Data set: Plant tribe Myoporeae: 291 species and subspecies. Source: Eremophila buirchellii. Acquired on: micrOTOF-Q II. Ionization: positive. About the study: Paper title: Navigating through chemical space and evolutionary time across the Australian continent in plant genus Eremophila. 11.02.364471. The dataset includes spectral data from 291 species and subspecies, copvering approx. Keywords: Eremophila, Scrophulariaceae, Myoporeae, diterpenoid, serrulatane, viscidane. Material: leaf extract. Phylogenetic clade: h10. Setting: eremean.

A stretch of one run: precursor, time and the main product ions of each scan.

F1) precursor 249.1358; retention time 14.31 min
79.0546: 3
81.0696: 4
83.0490: 35
91.0535: 3
93.0687: 4
95.0130: 100
96.0164: 5
105.0683: 2
119.0852: 6
121.1009: 6
129.0691: 5
147.0811: 23
151.0745: 3

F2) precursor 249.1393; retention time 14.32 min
79.0544: 4
81.0699: 3
83.0487: 31
85.0641: 2
91.0546: 3
93.0690: 4
95.0126: 100
96.0159: 4
119.0857: 6
121.1012: 5
129.0690: 5
147.0806: 22
151.0751: 3

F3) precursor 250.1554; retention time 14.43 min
79.0534: 3
81.0695: 5
83.0491: 30
91.0547: 3
93.0695: 4
95.0126: 100
96.0166: 5
119.0864: 5
121.1007: 6
129.0695: 5
147.0800: 21
148.0839: 3
151.0732: 3

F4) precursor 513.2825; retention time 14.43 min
83.0488: 100
84.0486: 7
93.0700: 7
95.0839: 9
107.0858: 9
121.0588: 7
125.0613: 37
125.1284: 7
135.1142: 26
163.0759: 6
163.1140: 20
165.0439: 6
181.1230: 7
189.0916: 11
213.1247: 10
219.1452: 7
231.1445: 10
237.1080: 9
243.1350: 7
249.1502: 24
251.1564: 10
295.1275: 7
341.1587: 11
365.2123: 6
395.2229: 10
421.1985: 8
477.3107: 9
492.2278: 8

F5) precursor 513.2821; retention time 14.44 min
79.0518: 12
81.0760: 6
83.0488: 100
84.0522: 7
95.0892: 6
125.0607: 52
135.1128: 11
147.0769: 8
153.1225: 6
163.1129: 18
181.1196: 16
191.0720: 6
201.1214: 8
231.1441: 5
235.1344: 7
237.1267: 6
239.1138: 6
241.0908: 10
243.0634: 7
249.1496: 23
275.0948: 7
285.1545: 7
291.1736: 5
305.1184: 6
322.1358: 5
341.1420: 7
379.2045: 6
421.1906: 6

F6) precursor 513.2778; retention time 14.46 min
60.0470: 5
79.0474: 8
81.0695: 7
83.0489: 100
95.0810: 6
109.0995: 9
123.0861: 6
125.0577: 42
135.1190: 20
135.1709: 5
163.1111: 15
165.0883: 10
181.1232: 19
191.0691: 7
231.1320: 9
243.0644: 6
249.1509: 24
303.0765: 5
312.1602: 5
315.1378: 7
323.1407: 5
327.1604: 6
341.1331: 6
355.1611: 8
360.1570: 6
421.1983: 8
476.2647: 5
477.2524: 6

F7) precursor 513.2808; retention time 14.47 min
83.0497: 100
84.0512: 7
95.0835: 7
109.0974: 6
121.1024: 8
125.0584: 36
126.0511: 5
135.1168: 22
136.1254: 9
163.1130: 8
181.1205: 17
181.1519: 6
231.1374: 10
243.0704: 6
249.1409: 19
257.0779: 9
302.1774: 6
317.1725: 6
341.1419: 7
351.1374: 6
359.1391: 6
394.1164: 5
395.2221: 5
413.2557: 5
429.8170: 5
459.2466: 5
477.2980: 6
495.2641: 7

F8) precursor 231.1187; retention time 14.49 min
81.0330: 4
81.0722: 2
83.0508: 15
91.0526: 3
93.0700: 3
95.0122: 100
95.0819: 7
96.0151: 4
105.0719: 3
107.0880: 6
121.0630: 2
121.0981: 4
121.1446: 2
128.0590: 2
130.0788: 2
135.1128: 5
137.1319: 3
147.0807: 6
149.0953: 12
150.1697: 2
155.0515: 4
159.0824: 2
170.1004: 3

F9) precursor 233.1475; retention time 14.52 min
79.0530: 5
81.0732: 4
83.0490: 11
91.0535: 4
93.0680: 4
95.0113: 100
96.0159: 11
105.0725: 3
109.0648: 4
117.0672: 5
119.0825: 6
121.1039: 6
122.1177: 3
129.0716: 9
134.1144: 4
145.0979: 4
156.1048: 4

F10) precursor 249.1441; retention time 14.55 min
79.0537: 3
81.0701: 2
83.0489: 32
91.0543: 3
93.0695: 3
95.0127: 100
96.0157: 5
105.0681: 2
119.0852: 7
121.1021: 6
129.0701: 5
147.0803: 22
148.0813: 2
151.0726: 2

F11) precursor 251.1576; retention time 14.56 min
79.0529: 4
81.0687: 4
83.0489: 23
84.0511: 4
85.0656: 4
91.0550: 2
93.0703: 4
95.0126: 100
96.0157: 8
105.0714: 2
119.0860: 4
120.0886: 2
121.1012: 6
125.0578: 3
129.0714: 4
147.0805: 20
148.0833: 4
151.0735: 3

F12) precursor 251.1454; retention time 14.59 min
79.0537: 4
81.0706: 4
83.0488: 25
84.0516: 4
85.0657: 3
91.0539: 3
93.0701: 3
95.0128: 100
96.0153: 12
97.0194: 2
119.0843: 6
121.1004: 6
125.0572: 2
129.0707: 4
147.0803: 18
148.0821: 5

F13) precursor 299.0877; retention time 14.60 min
135.1088: 5
256.0742: 7
256.1093: 9
284.0655: 21
285.0720: 7
299.0909: 100

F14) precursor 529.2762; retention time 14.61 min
83.0488: 100
84.0517: 6
93.0698: 6
125.0618: 50
135.1183: 18
136.1310: 7
139.0825: 7
163.0742: 7
163.1104: 9
181.1215: 21
185.1167: 7
207.0611: 9
215.1079: 7
229.1059: 7
231.1024: 11
233.1270: 7
249.1579: 7
250.0893: 6
257.0773: 6
261.0589: 7
283.1359: 8
311.1452: 11
311.2224: 6
313.1601: 7
329.1443: 8
339.1613: 12
393.1988: 7
475.2567: 7

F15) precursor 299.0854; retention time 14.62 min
67.0247: 20
256.0668: 60
257.0493: 18
257.0853: 20
268.0626: 17
284.0688: 100
285.0640: 16

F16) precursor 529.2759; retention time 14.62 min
67.0571: 6
81.0687: 12
83.0479: 100
84.0520: 8
93.0684: 7
95.0829: 11
121.1006: 5
121.1181: 8
125.0583: 47
135.1192: 20
147.0885: 5
163.0748: 5
163.1111: 14
181.1236: 18
205.0855: 7
227.1177: 9
231.0996: 8
233.1213: 6
257.0843: 5
283.1280: 5
284.1898: 5
287.1107: 6
311.1425: 9
313.1467: 10
323.1638: 6
339.1152: 7
339.1891: 6
393.2146: 7

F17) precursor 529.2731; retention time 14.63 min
81.0714: 12
83.0497: 100
121.0637: 5
121.1008: 6
125.0600: 55
135.1165: 17
147.1459: 4
159.0833: 5
163.0759: 8
163.1121: 20
181.1241: 20
189.1237: 7
201.1262: 6
205.0787: 7
223.0972: 5
225.1452: 6
229.0827: 8
231.1084: 6
257.0850: 4
283.1356: 5
284.1511: 5
311.1265: 8
329.1399: 8
339.1140: 5
339.1565: 7
375.1795: 4
495.2440: 7
511.2664: 5

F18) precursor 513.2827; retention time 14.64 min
83.0494: 100
93.0660: 10
95.0836: 9
125.0598: 62
126.0686: 8
135.0771: 9
135.1167: 23
145.1149: 7
161.1017: 10
163.1109: 18
177.0977: 6
181.1212: 26
193.0861: 8
213.0831: 8
213.1229: 10
217.1006: 7
225.1654: 10
231.1269: 17
249.1504: 12
251.1735: 8
265.1212: 7
303.0776: 7
313.1430: 11
339.1474: 7
341.1410: 21
359.1576: 7
393.2037: 7
411.2235: 8

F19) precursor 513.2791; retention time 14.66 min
83.0486: 100
107.0857: 9
121.0621: 5
121.1027: 6
125.0599: 30
135.1163: 25
139.0693: 5
147.0785: 5
159.1318: 8
163.1142: 12
179.0677: 4
181.1215: 13
182.1254: 5
189.1340: 5
215.1419: 5
227.1032: 5
231.1284: 6
241.0860: 8
249.1492: 17
311.1480: 5
313.1425: 10
315.1654: 6
319.1516: 5
341.1494: 9
342.1392: 7
342.2135: 5
460.2784: 4
477.2600: 6

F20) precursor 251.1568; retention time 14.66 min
79.0542: 4
81.0686: 5
83.0486: 33
84.0508: 3
85.0644: 5
91.0540: 4
93.0712: 2
95.0127: 100
96.0159: 14
105.0701: 2
119.0858: 7
121.1006: 6
129.0716: 3
147.0800: 20
148.0843: 6
151.0748: 3

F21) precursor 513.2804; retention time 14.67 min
79.0545: 5
81.0673: 6
83.0490: 100
84.0514: 4
95.0122: 7
109.0975: 6
121.1016: 8
125.0594: 43
135.1174: 6
139.0752: 6
163.1117: 18
165.0882: 4
181.1207: 15
191.0697: 7
205.1442: 4
217.0989: 6
231.1421: 7
241.0857: 9
249.1455: 6
257.0798: 8
275.1405: 4
295.1309: 6
315.1613: 6
341.1381: 10
375.1822: 6
377.2080: 5
395.2272: 8
495.2768: 6

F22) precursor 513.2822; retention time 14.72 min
81.0693: 7
83.0483: 100
84.0493: 9
95.0866: 5
97.0626: 6
121.1030: 11
125.0594: 38
126.0640: 7
135.1203: 19
163.1160: 11
181.1290: 8
190.0919: 6
217.0817: 8
231.1373: 12
241.0991: 8
249.1457: 12
259.0916: 6
295.1329: 9
313.1403: 6
313.1734: 7
323.1650: 6
341.1396: 20
342.1371: 8
367.2425: 7
393.2010: 14
394.2284: 8
434.7436: 6
495.3604: 6

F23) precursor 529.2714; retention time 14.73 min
81.0691: 6
83.0484: 100
84.0521: 5
95.0883: 7
107.0485: 5
121.0983: 6
125.0588: 40
126.0626: 5
135.1132: 20
145.1012: 5
163.0717: 5
163.1098: 10
164.1198: 5
181.1239: 22
205.0910: 6
207.0628: 8
229.0878: 5
231.1068: 6
233.0818: 7
257.0805: 8
283.1397: 6
311.1280: 10
311.1638: 11
313.1402: 9
329.1416: 5
393.2057: 6
477.2449: 5
495.2575: 9

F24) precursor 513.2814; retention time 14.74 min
83.0486: 100
84.0511: 11
95.0162: 6
125.0589: 24
135.1169: 14
147.0798: 6
161.1328: 5
163.1101: 14
163.1469: 5
181.1207: 13
182.1198: 5
191.0649: 7
193.0918: 7
231.1420: 8
233.1127: 6
241.0846: 5
243.1392: 5
249.1469: 18
258.0743: 5
285.0761: 5
313.1528: 6
323.1245: 8
341.1315: 10
355.1946: 5
461.2700: 5
475.3318: 5
477.2642: 5
495.2726: 5

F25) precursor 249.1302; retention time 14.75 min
79.0537: 4
81.0691: 4
83.0487: 35
85.0650: 2
91.0537: 3
93.0679: 3
95.0127: 100
96.0153: 5
119.0851: 7
121.1014: 7
129.0710: 5
147.0801: 22
148.0838: 3
151.0769: 3

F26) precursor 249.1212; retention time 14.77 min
79.0546: 4
81.0691: 5
83.0490: 28
85.0643: 2
91.0537: 3
93.0692: 4
95.0129: 100
96.0152: 5
119.0859: 7
121.1011: 6
129.0690: 6
147.0803: 21
148.0825: 2
151.0751: 3

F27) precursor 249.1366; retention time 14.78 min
79.0542: 3
81.0691: 4
83.0489: 33
91.0563: 4
93.0701: 3
95.0129: 100
96.0156: 5
119.0845: 8
121.1014: 8
129.0697: 4
147.0795: 22
151.0748: 3

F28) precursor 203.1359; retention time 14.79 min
77.0406: 7
78.0574: 6
91.0545: 16
93.0685: 7
95.0840: 11
105.0687: 80
106.0738: 9
117.0722: 12
119.0483: 29
119.0865: 35
128.0615: 30
129.0703: 9
131.0828: 17
142.0796: 15
143.0856: 100
144.1052: 10
145.0656: 52
145.0961: 12
146.0797: 10
155.0817: 11
157.1003: 30
159.0809: 27
159.1166: 15
160.0872: 62
161.0927: 10
170.1109: 10
185.1312: 9
186.1411: 7

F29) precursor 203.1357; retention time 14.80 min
91.0517: 15
93.0687: 20
103.0511: 11
105.0705: 100
106.0760: 7
117.0700: 10
119.0482: 18
119.0844: 30
128.0619: 38
129.0700: 14
130.0701: 8
131.0831: 18
133.0988: 9
142.0877: 10
143.0865: 99
144.0905: 25
145.0641: 89
145.0984: 23
146.0697: 10
147.0762: 10
155.0907: 10
156.0933: 12
157.1001: 55
159.0773: 21
159.1158: 35
160.0869: 83
170.1192: 7
185.1315: 21

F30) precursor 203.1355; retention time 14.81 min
91.0551: 8
95.0856: 14
105.0705: 98
106.0755: 10
117.0686: 7
119.0491: 18
119.0863: 23
128.0605: 23
129.0672: 9
131.0846: 23
132.0890: 6
133.0954: 6
142.0779: 9
143.0852: 100
143.1346: 8
144.0925: 17
145.0653: 42
147.0832: 6
155.0850: 10
156.0921: 8
157.1019: 26
158.1063: 6
159.0819: 9
159.1158: 24
160.0888: 64
161.0944: 12
170.1085: 18
185.1388: 15

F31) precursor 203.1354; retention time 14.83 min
91.0537: 12
93.0705: 9
95.0856: 8
105.0688: 71
106.0716: 8
117.0692: 8
119.0474: 16
119.0844: 38
128.0605: 24
129.0685: 16
131.0860: 15
141.0693: 7
142.0773: 19
143.0851: 100
144.0952: 12
145.0649: 48
146.0677: 12
147.1186: 7
155.0840: 12
156.0935: 14
157.0990: 30
158.1038: 13
159.0825: 17
159.1186: 24
160.0892: 72
161.0936: 10
170.1129: 16
185.1340: 18

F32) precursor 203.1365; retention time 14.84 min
65.0447: 8
79.0559: 10
81.0690: 10
91.0558: 17
95.0857: 8
105.0701: 79
106.0705: 14
107.0879: 10
117.0682: 10
119.0490: 16
119.0860: 27
120.0529: 8
128.0633: 33
129.0704: 14
131.0829: 12
142.0727: 19
143.0860: 100
144.0910: 20
145.0645: 50
145.0981: 20
147.0764: 9
156.0888: 14
157.1048: 31
159.0772: 20
159.1207: 18
160.0874: 82
170.1071: 24
185.1351: 12

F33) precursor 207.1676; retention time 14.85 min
67.0547: 5
69.0751: 9
79.0518: 7
81.0697: 8
82.0698: 5
83.0522: 14
91.0525: 8
93.0701: 7
95.0857: 20
97.0738: 5
105.0698: 9
107.0855: 6
109.0651: 8
119.0877: 8
120.0810: 5
121.1017: 5
123.0803: 100
124.0845: 7
131.0970: 5
133.0978: 8
133.1355: 5
134.1027: 7
137.1014: 6
147.1135: 9
151.1133: 8
163.1415: 6
164.1166: 4
189.1555: 6

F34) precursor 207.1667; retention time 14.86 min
67.0539: 12
69.0693: 13
79.0531: 8
81.0699: 15
83.0474: 36
83.0918: 5
91.0531: 9
93.0695: 18
94.0705: 6
95.0503: 4
95.0852: 29
97.0612: 9
97.0855: 5
105.0699: 23
107.0870: 7
119.0854: 7
121.1011: 5
123.0808: 100
124.0845: 8
133.1016: 9
135.1134: 4
137.0972: 4
137.1323: 9
137.1770: 5
147.1146: 16
151.1160: 7
162.1344: 4

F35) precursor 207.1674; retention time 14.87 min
67.0544: 4
69.0698: 5
71.0482: 6
77.0421: 6
81.0687: 22
82.0738: 4
83.0495: 27
83.0832: 7
86.0552: 4
91.0541: 7
93.0704: 12
95.0842: 22
97.0666: 6
105.0704: 9
107.0850: 11
110.0823: 4
119.0871: 7
121.1001: 8
123.0800: 100
124.0837: 17
133.0992: 11
137.1327: 10
146.1014: 7
147.1151: 13
149.1292: 6
151.1126: 10
164.1185: 5
189.1617: 4

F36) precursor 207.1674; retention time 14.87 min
67.0535: 12
69.0388: 5
69.0696: 6
77.0413: 4
79.0513: 4
81.0685: 17
83.0503: 24
91.0540: 13
93.0707: 13
94.0661: 4
95.0509: 7
95.0846: 25
97.0613: 9
105.0681: 20
107.0861: 10
109.0645: 8
109.1054: 7
117.0688: 4
119.0864: 7
123.0798: 100
124.0837: 8
133.1024: 5
134.1055: 4
135.1169: 6
137.0941: 6
147.1159: 9
151.1095: 11
189.1728: 3

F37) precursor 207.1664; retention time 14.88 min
67.0527: 12
69.0707: 14
77.0384: 4
79.0516: 3
81.0687: 19
83.0475: 37
83.0857: 5
91.0544: 5
93.0700: 7
95.0477: 7
95.0847: 32
97.0650: 5
105.0689: 17
106.0669: 5
107.0844: 7
109.0615: 13
109.1017: 9
119.0791: 4
121.1087: 5
123.0801: 100
124.0819: 6
125.1028: 5
133.1027: 8
137.1008: 4
137.1338: 7
147.1171: 6
151.1114: 11
164.1202: 5

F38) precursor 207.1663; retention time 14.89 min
67.0531: 17
69.0710: 10
79.0539: 12
81.0719: 14
83.0487: 21
91.0554: 11
93.0704: 15
95.0856: 24
96.0855: 4
97.0634: 12
105.0695: 12
107.0851: 24
109.0687: 10
109.1025: 8
119.0868: 12
121.1040: 7
123.0806: 100
123.1169: 8
124.0861: 13
132.0955: 6
137.1319: 18
147.1176: 10
148.1230: 5
149.1405: 5
151.1084: 10
189.1613: 8
207.1664: 7

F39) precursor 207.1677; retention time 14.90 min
53.0407: 6
67.0622: 9
69.0318: 7
69.0688: 22
79.0539: 9
81.0713: 14
83.0490: 25
91.0540: 9
93.0680: 13
95.0854: 30
97.0707: 9
97.0990: 9
105.0736: 7
106.0726: 6
107.0843: 12
108.0657: 6
109.0674: 8
109.0970: 20
123.0797: 100
123.1280: 6
124.0841: 12
125.0838: 6
133.1051: 10
137.1298: 16
139.0570: 7
145.1100: 6
147.1135: 17
151.1109: 12

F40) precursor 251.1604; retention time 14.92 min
79.0550: 4
81.0705: 4
83.0495: 28
84.0522: 4
85.0647: 4
91.0543: 4
93.0686: 5
95.0130: 100
96.0162: 10
97.0653: 2
119.0837: 6
121.1003: 6
129.0705: 3
147.0822: 18
148.0822: 5

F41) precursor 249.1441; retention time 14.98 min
79.0528: 4
81.0692: 4
83.0494: 32
91.0526: 3
93.0705: 3
95.0127: 100
96.0157: 5
117.0683: 2
119.0856: 5
121.1016: 5
129.0692: 4
147.0802: 23
148.0829: 2

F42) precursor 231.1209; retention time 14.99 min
67.0462: 4
79.0610: 6
81.0347: 4
83.0503: 45
84.0519: 5
85.0632: 3
93.0696: 12
95.0129: 100
96.0174: 3
103.0511: 4
105.0710: 5
107.0853: 9
115.0585: 4
119.0924: 4
121.0299: 3
121.0614: 5
121.1009: 12
135.0783: 3
135.1178: 7
145.0984: 5
147.0839: 4
149.0959: 8
171.1166: 3
195.1271: 3

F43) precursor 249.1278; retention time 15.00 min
79.0548: 4
81.0693: 3
83.0486: 35
91.0535: 3
93.0713: 3
95.0131: 100
96.0163: 6
105.0690: 2
119.0864: 5
121.1016: 6
125.0622: 2
129.0700: 4
147.0804: 26
148.0838: 3
151.0763: 2

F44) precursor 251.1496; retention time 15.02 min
79.0534: 4
81.0687: 4
83.0492: 32
84.0510: 4
85.0639: 4
91.0519: 3
93.0725: 4
95.0128: 100
96.0158: 13
97.0627: 2
119.0857: 5
121.1034: 6
125.0591: 3
129.0691: 6
147.0814: 19
148.0857: 5

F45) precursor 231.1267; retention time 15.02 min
67.0541: 4
69.0368: 3
79.0540: 4
81.0327: 5
83.0498: 27
91.0511: 5
93.0697: 11
95.0119: 100
96.0141: 5
105.0718: 7
109.0620: 4
119.0807: 3
121.0682: 6
121.0994: 6
131.0850: 3
135.1187: 3
145.1028: 3
147.0801: 3
149.0950: 6

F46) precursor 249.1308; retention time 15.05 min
79.0543: 5
81.0712: 3
83.0487: 36
91.0534: 3
93.0698: 5
95.0127: 100
96.0150: 5
119.0847: 8
121.1004: 6
125.0595: 2
129.0704: 5
147.0802: 24
151.0769: 3

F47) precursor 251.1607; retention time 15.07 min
79.0535: 3
81.0701: 7
83.0498: 24
84.0540: 2
85.0639: 4
93.0701: 4
95.0127: 100
96.0154: 10
97.0665: 2
119.0847: 8
121.1006: 6
129.0691: 5
147.0807: 20
148.0823: 4
151.0747: 2
165.0963: 2

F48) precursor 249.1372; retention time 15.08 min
79.0543: 4
81.0698: 2
83.0491: 35
85.0640: 2
91.0549: 3
93.0706: 3
95.0126: 100
96.0154: 5
119.0853: 7
121.1003: 7
125.0591: 2
129.0696: 5
147.0802: 24
148.0837: 2
151.0777: 3

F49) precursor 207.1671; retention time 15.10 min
67.0531: 13
69.0711: 21
79.0569: 7
81.0686: 31
83.0501: 31
91.0535: 21
93.0692: 13
94.0694: 6
95.0866: 38
97.0641: 9
104.0676: 8
105.0721: 25
107.0846: 8
109.0646: 25
109.1008: 10
119.0870: 12
123.0799: 100
124.0874: 5
125.1008: 9
133.1011: 24
137.1349: 14
147.1140: 13
149.0900: 6
149.1317: 9
151.1177: 7
152.1221: 6
164.1195: 9
165.1333: 7

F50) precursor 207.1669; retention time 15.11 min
67.0535: 8
69.0316: 4
69.0695: 9
77.0384: 5
79.0538: 10
81.0697: 25
83.0499: 26
91.0537: 11
93.0690: 9
94.0740: 4
95.0845: 26
97.0674: 8
105.0691: 20
107.0853: 11
109.0638: 15
109.0984: 4
109.1211: 4
110.0765: 3
119.0844: 9
121.1004: 9
123.0800: 100
124.0860: 7
133.1011: 18
137.0907: 4
137.1348: 4
147.1170: 12
151.1148: 8
164.1222: 9

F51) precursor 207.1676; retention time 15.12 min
67.0529: 13
69.0691: 15
79.0533: 6
81.0704: 26
83.0490: 28
91.0537: 22
93.0702: 14
95.0857: 21
96.1034: 4
97.0653: 9
105.0705: 27
107.0883: 11
109.0644: 16
109.0999: 5
119.0850: 9
121.1012: 4
123.0808: 100
124.0808: 6
133.1004: 12
135.1174: 5
137.1313: 5
147.1152: 16
149.0910: 4
151.1118: 11
164.1175: 5
165.1262: 7
189.1604: 4
207.1705: 8
